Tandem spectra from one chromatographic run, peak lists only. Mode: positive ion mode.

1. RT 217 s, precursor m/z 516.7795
116.070,1.00
120.079,0.12
183.146,0.16
195.115,0.12
213.088,0.09
215.140,0.16
217.122,0.17
219.077,0.27
223.151,0.11
229.150,0.32
230.112,0.23
230.157,0.17
231.161,0.18
244.130,0.18
245.114,0.89
246.133,0.16
247.071,0.12
247.112,0.25
261.163,0.10
344.126,0.13
348.201,0.13
461.288,0.23

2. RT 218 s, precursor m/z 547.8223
116.072,0.17
173.129,0.08
178.086,0.06
183.149,0.13
184.149,0.06
195.076,0.07
195.109,0.05
215.136,0.08
226.118,0.08
229.154,1.00
230.116,0.22
230.160,0.21
231.124,0.05
235.142,0.08
244.126,0.21
245.122,0.14
247.152,0.13
263.147,0.08
326.206,0.09
381.173,0.06
439.292,0.07
547.830,0.06

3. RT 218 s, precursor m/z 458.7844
116.070,0.26
138.067,0.13
166.082,0.07
169.095,0.08
174.090,0.08
183.150,0.11
188.101,0.07
201.099,0.07
210.120,0.07
229.154,1.00
230.164,0.12
233.137,0.10
244.131,0.07
245.126,0.08
251.154,0.13
253.042,0.07
261.132,0.09
296.202,0.07
333.117,0.08
347.188,0.14
365.201,0.16
366.197,0.13

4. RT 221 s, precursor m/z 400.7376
76.038,0.05
110.073,0.11
116.071,1.00
123.129,0.05
175.115,0.05
197.126,0.04
215.143,0.06
226.114,0.04
229.157,0.07
230.156,0.06
251.151,0.04
253.055,0.04
256.138,0.04
257.094,0.05
279.148,0.05
318.096,0.04
334.083,0.04
334.186,0.10
362.184,0.22
363.186,0.07
364.189,0.06
399.213,0.04

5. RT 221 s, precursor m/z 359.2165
116.069,0.29
164.075,0.24
166.063,0.43
170.150,0.25
195.117,0.19
229.102,0.19
229.154,0.45
230.122,0.19
233.135,1.00
239.138,0.20
240.118,0.47
244.111,0.19
251.124,0.20
261.129,0.21
279.142,0.51
280.092,0.24
282.096,0.22
311.208,0.18
315.184,0.19
326.153,0.19
328.196,0.19
359.212,0.19

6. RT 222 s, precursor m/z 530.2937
127.086,0.08
130.050,0.07
185.167,0.07
212.141,0.07
213.161,0.11
215.134,0.44
226.117,0.13
227.108,0.09
229.154,1.00
230.165,0.15
231.151,0.06
244.134,0.07
245.119,0.07
255.135,0.06
284.143,0.09
289.111,0.06
325.184,0.06
328.222,0.06
345.181,0.08
348.205,0.09
409.288,0.06
530.300,0.42

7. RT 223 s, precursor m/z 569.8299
120.079,0.09
185.166,0.20
197.125,0.08
199.111,0.09
199.147,0.15
211.143,0.10
213.159,0.20
217.131,0.10
227.103,0.16
229.155,0.24
230.114,0.09
244.131,0.23
245.114,1.00
246.115,0.12
312.229,0.17
342.180,0.21
342.238,0.11
358.203,0.43
359.202,0.09
427.269,0.10
455.260,0.13
486.260,0.16

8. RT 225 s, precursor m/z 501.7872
86.095,0.05
136.076,0.07
183.150,0.09
185.165,0.39
186.167,0.06
213.160,0.36
214.164,0.07
217.134,0.13
229.155,1.00
230.153,0.07
233.128,0.04
245.130,0.14
261.123,0.05
286.178,0.15
376.222,0.16
377.228,0.08
380.201,0.05
383.228,0.60
384.231,0.12
399.206,0.07
408.205,0.06
409.198,0.05

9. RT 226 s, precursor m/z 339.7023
116.055,0.25
116.071,0.61
152.074,0.14
156.077,0.15
167.073,0.15
185.112,0.21
186.134,0.13
194.053,0.14
195.087,0.18
212.121,1.00
213.125,0.15
219.079,0.15
223.085,0.17
251.145,0.16
280.180,0.14
292.116,0.17
292.179,0.23
296.177,0.19
325.136,0.13
325.172,0.17
325.212,0.23
338.168,0.20

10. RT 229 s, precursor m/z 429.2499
86.088,0.07
112.084,0.08
116.069,0.10
125.036,0.08
158.082,0.23
159.086,0.09
171.085,0.20
183.148,0.10
215.106,0.08
215.127,0.09
227.138,0.16
227.159,0.38
229.156,0.17
244.136,0.09
273.151,0.08
284.179,0.15
298.176,0.78
299.176,0.16
312.170,0.23
316.158,0.19
342.250,0.08
429.247,1.00

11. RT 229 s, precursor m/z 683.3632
169.137,0.13
183.149,0.06
195.113,0.06
213.088,0.08
215.136,0.09
229.153,0.14
230.113,1.00
231.115,0.19
244.135,0.13
245.118,0.07
246.134,0.05
263.116,0.06
263.138,0.07
341.168,0.05
343.182,0.05
355.182,0.14
356.182,0.07
360.194,0.17
361.195,0.06
440.246,0.06
454.251,0.08
683.367,0.15

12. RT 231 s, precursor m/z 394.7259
86.093,0.08
141.096,0.06
153.105,0.06
154.113,0.07
195.081,0.07
200.127,0.06
223.142,1.00
224.147,0.12
229.158,0.13
234.155,0.09
237.120,0.07
263.055,0.06
266.159,0.06
269.152,0.32
269.250,0.06
279.137,0.26
280.126,0.14
307.169,0.07
350.214,0.18
351.204,0.06
378.189,0.09
378.212,0.06

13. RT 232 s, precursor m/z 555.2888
120.081,0.39
163.051,0.24
183.146,0.16
200.139,0.20
215.139,0.27
217.127,0.15
219.114,0.31
223.109,0.65
227.100,0.40
229.154,0.45
236.138,1.00
237.117,0.15
245.110,0.30
245.136,0.17
247.149,0.18
263.139,0.15
264.133,0.85
298.164,0.14
322.175,0.15
326.205,0.26
552.251,0.32
553.339,0.13

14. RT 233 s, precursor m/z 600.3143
116.072,0.41
183.152,0.15
191.059,0.11
211.151,0.17
229.154,0.60
230.121,0.24
244.129,0.18
245.132,0.18
247.120,1.00
248.125,0.11
255.116,0.14
263.138,0.34
264.148,0.16
273.137,0.16
275.112,0.62
326.209,0.33
360.193,0.58
372.171,0.33
485.253,0.82
486.247,0.28
598.337,0.11
600.310,0.48

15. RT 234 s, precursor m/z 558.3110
110.074,0.42
116.072,0.31
130.049,0.21
183.146,0.26
211.151,0.30
215.141,0.72
223.110,0.28
229.152,0.58
230.158,0.22
236.138,1.00
237.124,0.31
244.132,0.21
245.114,0.16
247.110,0.17
257.139,0.17
263.138,0.23
264.084,0.18
264.132,0.92
265.134,0.25
360.186,0.59
455.265,0.19
465.210,0.17

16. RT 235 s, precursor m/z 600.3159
116.068,0.41
183.147,0.30
197.127,0.19
211.151,0.35
229.152,0.89
230.111,0.22
244.127,0.27
245.145,0.28
246.145,0.23
247.122,0.96
251.150,0.18
263.143,0.54
275.112,1.00
276.118,0.24
326.215,0.23
344.187,0.18
360.188,0.52
373.164,0.25
383.230,0.48
485.249,0.63
486.255,0.33
600.307,0.52

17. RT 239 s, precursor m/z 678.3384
116.074,0.10
183.148,0.22
184.154,0.11
211.146,0.33
212.109,0.07
212.152,0.07
229.155,0.31
230.113,0.09
240.051,0.18
244.130,0.12
245.116,0.17
258.058,0.52
325.141,0.73
326.143,0.17
326.206,0.35
327.135,0.08
327.201,0.10
353.106,0.07
353.136,0.41
354.140,0.08
563.268,0.16
678.337,1.00

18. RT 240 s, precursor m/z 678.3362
169.139,0.24
183.153,0.21
185.092,0.15
199.138,0.19
207.113,0.16
211.146,0.37
229.157,1.00
234.107,0.18
240.045,0.17
244.131,0.26
245.123,0.36
258.062,0.43
285.167,0.16
286.162,0.23
308.100,0.17
325.144,0.59
326.148,0.21
326.209,0.87
327.149,0.16
353.135,0.19
442.262,0.17
678.328,0.38

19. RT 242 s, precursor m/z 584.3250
118.087,0.28
183.149,0.23
185.165,0.23
211.146,0.48
217.121,0.26
217.133,0.24
220.182,0.21
228.132,0.27
230.106,0.38
231.125,0.54
241.151,0.22
245.128,0.56
326.202,1.00
327.166,0.26
327.205,0.47
337.219,0.21
344.183,0.60
345.185,0.24
383.222,0.23
455.260,0.33
469.203,0.23
584.320,0.52

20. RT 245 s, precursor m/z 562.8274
116.065,0.37
147.079,0.20
167.123,0.22
171.147,0.24
185.088,0.19
199.095,0.23
199.112,0.23
199.147,0.51
200.150,0.25
211.144,0.19
227.105,0.29
229.152,0.51
230.110,0.23
247.192,0.19
278.199,0.34
286.148,0.23
296.197,0.21
307.113,0.20
342.178,0.32
344.155,0.34
344.186,1.00
455.273,0.48

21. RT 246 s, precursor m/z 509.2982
86.092,0.08
133.065,0.08
155.084,0.08
183.114,0.13
183.148,0.34
215.136,0.14
227.115,0.13
229.155,0.60
255.113,0.16
260.074,0.09
268.126,0.09
281.148,1.00
282.140,0.09
283.112,0.09
326.203,0.08
327.213,0.15
342.183,0.11
362.203,0.09
366.245,0.09
394.235,0.85
395.230,0.16
396.257,0.09

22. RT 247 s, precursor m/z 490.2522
136.075,0.10
173.133,0.07
179.127,0.09
183.144,0.07
193.063,0.07
195.122,0.07
202.139,0.08
227.113,0.09
229.153,1.00
234.093,0.10
234.161,0.07
235.144,0.06
245.132,0.09
256.132,0.07
263.132,0.07
271.142,0.08
345.184,0.08
359.156,0.09
407.139,0.09
440.121,0.07
447.236,0.07
490.246,0.13

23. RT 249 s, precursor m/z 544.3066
116.071,1.00
162.091,0.09
183.137,0.09
207.112,0.08
211.073,0.10
227.113,0.09
229.154,0.62
233.135,0.10
235.152,0.09
239.135,0.08
244.130,0.17
250.095,0.10
255.112,0.17
263.133,0.09
267.148,0.08
277.087,0.08
283.110,0.12
326.202,0.08
358.202,0.08
386.189,0.08
396.157,0.08
420.176,0.08

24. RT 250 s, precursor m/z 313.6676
116.038,0.06
116.070,1.00
117.077,0.04
160.050,0.12
173.110,0.04
178.060,0.10
179.063,0.07
183.157,0.13
200.163,0.19
206.058,0.27
207.064,0.07
211.143,0.05
231.084,0.05
255.120,0.04
273.090,0.04
273.136,0.67
274.110,0.09
274.136,0.17
277.216,0.09
295.225,0.08
301.131,0.67
302.121,0.10

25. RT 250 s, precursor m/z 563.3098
116.069,0.29
118.086,0.48
132.093,0.13
171.146,0.13
171.165,0.12
199.104,0.19
199.146,0.46
210.091,0.13
212.146,0.12
217.116,0.13
227.099,0.29
229.129,0.35
229.158,0.17
230.160,0.14
245.101,0.27
326.164,0.14
342.175,0.37
344.145,0.12
344.181,1.00
345.184,0.17
427.257,0.15
455.202,0.13

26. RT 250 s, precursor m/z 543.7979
116.069,1.00
173.129,0.23
194.122,0.19
207.111,0.71
213.127,0.23
215.140,0.32
229.125,0.29
229.152,0.89
234.142,0.22
242.158,0.18
244.128,0.29
252.075,0.30
268.177,0.19
302.150,0.18
322.124,0.20
327.138,0.19
328.228,0.20
337.220,0.27
338.142,0.21
358.178,0.31
470.237,0.19
542.281,0.19

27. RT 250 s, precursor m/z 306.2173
84.079,0.08
98.086,0.10
162.095,0.10
165.135,0.13
209.160,0.10
213.129,0.08
222.197,0.10
250.221,0.08
253.077,0.11
260.147,0.08
261.111,0.07
278.219,0.14
279.227,0.05
288.104,0.14
304.152,0.07
306.216,1.00

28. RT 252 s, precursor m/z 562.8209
118.084,0.45
171.147,0.82
174.055,0.23
192.086,0.23
199.103,0.40
199.153,0.34
203.106,0.32
217.135,0.29
229.120,0.24
229.150,0.87
244.131,0.36
258.123,0.26
262.181,0.27
267.177,0.31
284.169,0.28
344.183,1.00
345.186,0.26
358.216,0.28
375.247,0.26
385.238,0.23
442.277,0.24
455.234,0.37

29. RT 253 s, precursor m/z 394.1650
91.048,0.09
116.072,0.13
168.077,0.16
182.081,0.10
185.084,0.15
186.086,0.08
234.153,0.09
241.090,0.09
242.099,0.11
276.131,0.10
288.140,0.11
292.135,0.17
304.129,0.61
305.133,0.12
316.090,0.09
316.131,0.52
330.135,0.09
334.142,0.41
335.159,0.11
336.144,0.09
346.156,0.11
394.170,1.00

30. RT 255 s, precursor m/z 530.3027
103.056,0.13
116.073,0.39
122.098,0.15
156.082,0.13
166.089,0.15
182.125,0.19
199.127,0.14
227.092,0.14
229.156,1.00
230.161,0.42
231.130,0.17
245.190,0.20
271.145,0.13
274.173,0.13
275.026,0.13
275.165,0.14
287.145,0.16
296.172,0.15
299.143,0.22
331.215,0.17
360.199,0.17
513.259,0.13

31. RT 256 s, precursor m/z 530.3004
113.067,0.19
132.103,0.17
155.099,0.22
226.133,0.21
227.100,0.19
227.124,0.20
229.158,1.00
243.147,0.20
271.141,0.27
272.134,0.17
283.118,0.29
284.136,0.19
302.153,0.29
335.173,0.24
378.151,0.23
407.189,0.19
431.188,0.20
435.257,0.18
441.104,0.23
467.145,0.21
528.245,0.31
528.301,0.30

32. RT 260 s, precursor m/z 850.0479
178.051,0.10
183.151,0.14
225.924,0.12
229.149,0.18
244.127,0.24
245.108,0.21
271.165,0.13
273.129,0.12
282.159,0.12
308.197,0.09
344.188,0.28
383.167,0.09
440.253,0.14
446.125,0.11
454.682,0.10
461.999,0.14
471.207,0.09
638.348,0.10
807.998,1.00
809.007,0.21
847.443,0.17
850.057,0.77

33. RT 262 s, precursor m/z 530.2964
116.075,0.06
137.034,0.05
148.055,0.06
162.072,0.06
200.071,0.36
201.085,0.10
203.142,0.05
206.051,0.08
217.131,0.07
229.155,1.00
230.153,0.08
261.120,0.08
271.141,0.15
285.141,0.05
299.106,0.06
299.140,0.31
300.140,0.16
358.102,0.06
370.225,0.05
511.251,0.06
528.246,0.07
530.301,0.25

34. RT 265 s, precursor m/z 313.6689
105.070,0.07
116.071,1.00
132.092,0.06
183.143,0.06
189.082,0.04
195.115,0.04
197.127,0.05
200.163,0.19
206.057,0.18
207.059,0.04
211.148,0.07
216.065,0.07
231.121,0.05
232.125,0.05
266.141,0.04
273.134,0.36
274.115,0.06
274.140,0.07
275.137,0.04
296.102,0.05
301.082,0.04
301.131,0.19

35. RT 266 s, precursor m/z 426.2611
162.080,0.17
169.078,0.10
187.170,0.14
215.137,1.00
216.102,0.10
216.148,0.49
229.151,0.21
233.101,0.13
244.121,0.09
250.181,0.10
287.129,0.14
309.150,0.13
309.179,0.67
310.193,0.12
333.160,0.10
336.065,0.10
364.122,0.10
382.225,0.10
408.246,0.13
423.265,0.12
424.233,0.35
426.256,0.48

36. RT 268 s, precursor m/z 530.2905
116.073,0.29
120.080,0.22
147.079,0.17
160.100,0.14
179.133,0.13
183.077,0.14
183.093,0.15
185.139,0.18
187.076,0.14
227.118,0.13
229.151,0.91
229.262,0.15
244.129,0.16
283.117,0.17
295.126,0.16
326.171,0.13
362.209,0.14
383.157,0.13
399.194,0.13
400.203,0.13
513.204,0.16
530.289,1.00

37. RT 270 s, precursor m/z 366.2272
105.061,0.18
116.073,1.00
117.072,0.19
125.031,0.21
140.084,0.26
183.153,0.20
195.069,0.27
208.113,0.15
215.149,0.20
219.113,0.21
222.110,0.23
225.114,0.18
244.082,0.12
251.165,0.35
277.124,0.16
287.108,0.20
316.110,0.22
318.129,0.25
364.209,0.15
366.222,0.28

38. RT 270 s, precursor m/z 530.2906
116.069,0.40
120.088,0.14
126.086,0.21
144.119,0.16
173.117,0.18
185.166,0.21
211.146,0.21
215.144,0.24
217.137,0.22
227.113,0.28
229.159,1.00
244.126,0.16
255.089,0.14
255.112,0.16
286.199,0.21
310.208,0.26
360.191,0.15
367.185,0.16
376.214,0.32
408.705,0.17
449.219,0.15
455.692,0.15

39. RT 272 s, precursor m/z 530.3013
87.098,0.16
116.072,0.23
127.052,0.19
135.052,0.20
156.074,0.20
175.079,0.17
182.058,0.24
184.988,0.20
227.180,0.18
229.153,1.00
230.162,0.16
244.131,0.35
273.885,0.19
292.192,0.20
298.110,0.16
303.185,0.20
316.162,0.28
344.197,0.21
372.175,0.21
398.110,0.20
406.309,0.23
530.295,0.52

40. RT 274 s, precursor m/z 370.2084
86.095,0.09
132.101,0.17
160.048,0.09
178.061,0.22
183.143,0.08
184.078,0.10
185.165,0.11
206.043,0.20
207.067,0.08
211.143,0.21
229.113,0.15
229.153,1.00
230.031,0.09
230.156,0.19
231.133,0.08
237.059,0.07
255.117,0.09
273.131,0.88
274.133,0.17
301.086,0.13
301.126,0.65
343.237,0.08

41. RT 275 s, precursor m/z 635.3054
116.072,0.29
161.131,0.13
171.159,0.14
193.131,0.13
213.122,0.22
229.150,0.27
232.114,0.12
233.134,0.26
244.095,0.17
276.064,0.12
299.193,0.14
322.216,0.18
339.168,0.13
342.191,0.16
357.175,1.00
358.123,0.14
375.170,0.12
376.174,0.30
383.165,0.12
426.220,0.14
520.247,0.44
521.256,0.22

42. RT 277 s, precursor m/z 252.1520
183.091,0.13
252.152,1.00

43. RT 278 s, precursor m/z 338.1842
84.044,0.55
102.051,0.38
106.032,0.65
116.070,0.78
136.097,0.57
149.066,0.50
151.097,0.32
168.058,0.15
171.111,0.35
213.169,0.34
218.126,0.70
244.161,0.38
247.140,0.84
255.086,0.12
271.082,1.00
290.098,0.42
293.189,0.53
309.128,0.49
319.054,0.36
319.240,0.29
321.039,0.48
324.309,0.39

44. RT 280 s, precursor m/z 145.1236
89.062,0.26
99.042,0.22
118.071,0.20
145.124,1.00

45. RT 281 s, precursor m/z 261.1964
180.025,0.07
202.054,0.07
219.096,0.07
239.025,0.16
243.191,0.06
261.197,1.00

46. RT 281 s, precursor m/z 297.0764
115.078,0.05
123.116,0.32
133.097,0.24
134.054,0.17
145.031,0.24
219.084,0.21
237.210,0.12
239.060,0.19
239.234,0.12
257.254,0.22
263.191,0.19
274.002,0.14
278.152,0.21
278.222,0.16
279.116,0.24
279.224,0.39
280.900,0.26
282.054,0.41
297.077,1.00

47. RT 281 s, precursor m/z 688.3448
116.075,0.19
187.145,0.31
211.147,0.27
212.108,0.21
229.155,1.00
286.124,0.34
324.257,0.20
327.098,0.29
327.213,0.27
335.146,0.40
360.206,0.21
363.143,0.33
364.130,0.19
416.249,0.19
423.102,0.20
460.184,0.27
460.203,0.31
516.299,0.22
573.298,0.25
584.331,0.20
685.383,0.21
688.355,0.34

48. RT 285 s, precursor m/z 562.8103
118.090,0.33
157.061,0.23
170.055,0.32
179.080,0.34
195.113,0.23
199.105,0.58
199.144,0.51
200.154,0.41
229.107,0.22
229.159,0.24
245.122,0.32
295.174,0.22
327.152,0.23
338.090,0.26
344.176,1.00
355.250,0.31
368.225,0.25
375.236,0.24
455.291,0.26
456.263,0.27
500.227,0.25
555.316,0.25

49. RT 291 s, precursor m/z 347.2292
116.074,0.09
142.027,0.17
188.162,0.19
197.108,0.13
200.163,1.00
201.169,0.23
225.165,0.07
229.146,0.32
234.154,0.26
241.079,0.07
245.103,0.13
249.086,0.12
267.124,0.10
299.097,0.11
300.106,0.09
305.032,0.11
322.040,0.09
347.231,0.32

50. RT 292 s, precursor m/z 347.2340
130.050,0.27
135.043,0.22
135.111,0.23
154.156,0.19
191.056,0.25
200.158,0.91
211.130,0.28
225.155,0.16
229.148,0.11
234.110,0.31
249.008,0.22
251.131,0.07
292.224,0.20
294.141,0.22
308.108,0.24
309.110,0.21
328.200,0.11
329.168,0.22
347.230,1.00

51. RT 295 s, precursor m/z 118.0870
118.064,0.11
118.087,1.00

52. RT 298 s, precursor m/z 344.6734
116.068,1.00
155.089,0.08
163.843,0.09
183.151,0.15
211.143,0.22
222.118,0.12
223.156,0.11
229.150,0.09
234.144,0.11
250.060,0.22
251.214,0.08
268.071,0.35
271.105,0.09
289.142,0.11
309.188,0.10
311.173,0.09
326.068,0.08
327.015,0.07
331.653,0.10
335.156,0.60
336.153,0.10
343.081,0.16

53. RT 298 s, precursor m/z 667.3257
116.068,0.04
184.133,0.04
186.082,0.05
192.882,0.05
198.048,0.05
213.065,0.09
229.159,0.06
243.134,0.04
250.904,0.05
264.117,0.58
265.119,0.07
281.207,0.04
287.162,0.05
292.053,0.06
292.110,1.00
293.110,0.12
310.946,0.04
363.131,0.05
380.139,0.04
412.190,0.04
422.133,0.04
439.173,0.07

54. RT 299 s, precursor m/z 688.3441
183.150,0.54
210.857,0.13
211.146,0.45
251.064,0.12
268.074,0.34
269.076,0.27
317.146,0.11
325.815,0.11
326.205,1.00
327.215,0.26
335.150,0.54
336.156,0.28
358.150,0.13
360.196,0.20
363.143,0.48
426.156,0.11
460.200,0.15
573.278,0.29
574.293,0.22
575.285,0.13
610.113,0.12
688.352,0.65

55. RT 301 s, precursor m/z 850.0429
172.100,0.05
175.979,0.05
181.101,0.06
192.067,0.07
215.978,0.06
226.024,0.05
227.097,0.06
231.137,0.06
238.123,0.10
251.084,0.07
276.979,0.09
311.099,0.05
319.926,0.06
563.952,0.13
583.961,0.05
675.963,0.08
807.786,0.07
807.899,0.09
808.003,1.00
808.967,0.07
809.025,0.13
850.049,0.17

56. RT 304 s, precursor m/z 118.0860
102.054,0.12
118.086,1.00

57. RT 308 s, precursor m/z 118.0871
118.063,0.12
118.086,1.00
118.118,0.15

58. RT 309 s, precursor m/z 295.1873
110.070,0.06
129.103,0.10
133.049,0.08
183.067,0.09
193.129,0.16
211.141,0.08
219.122,0.09
221.086,0.09
221.118,0.59
222.116,0.07
223.111,0.09
239.136,0.10
249.187,0.07
273.139,0.08
276.219,0.04
277.206,0.07
293.194,0.05
295.191,1.00

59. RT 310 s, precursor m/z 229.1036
127.888,0.08
181.094,1.00
182.089,0.22
211.090,0.27
211.112,0.20

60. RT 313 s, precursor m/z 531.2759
111.045,0.04
117.067,0.02
119.086,1.00
120.089,0.06
133.065,0.10
134.074,0.02
135.080,0.02
177.090,0.02
199.115,0.02
229.135,0.02
235.149,0.03
237.162,0.02
243.096,0.02
261.109,0.03
263.128,0.18
264.130,0.04
307.117,0.06
397.204,0.10
398.209,0.03
411.180,0.09
415.209,0.04
531.277,0.31

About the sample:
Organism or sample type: Staphylococcus saprophyticus
Instrument: maXis
Preparation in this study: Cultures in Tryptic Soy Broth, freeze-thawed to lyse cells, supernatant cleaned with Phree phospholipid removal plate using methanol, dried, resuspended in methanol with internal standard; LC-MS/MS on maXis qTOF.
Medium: Tryptic Soy Broth
Setting: healthy human skin isolate
Extract: methanol
Material: bacterial culture supernatant extract
Data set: Staphylococcus healthy skin isolates
Repository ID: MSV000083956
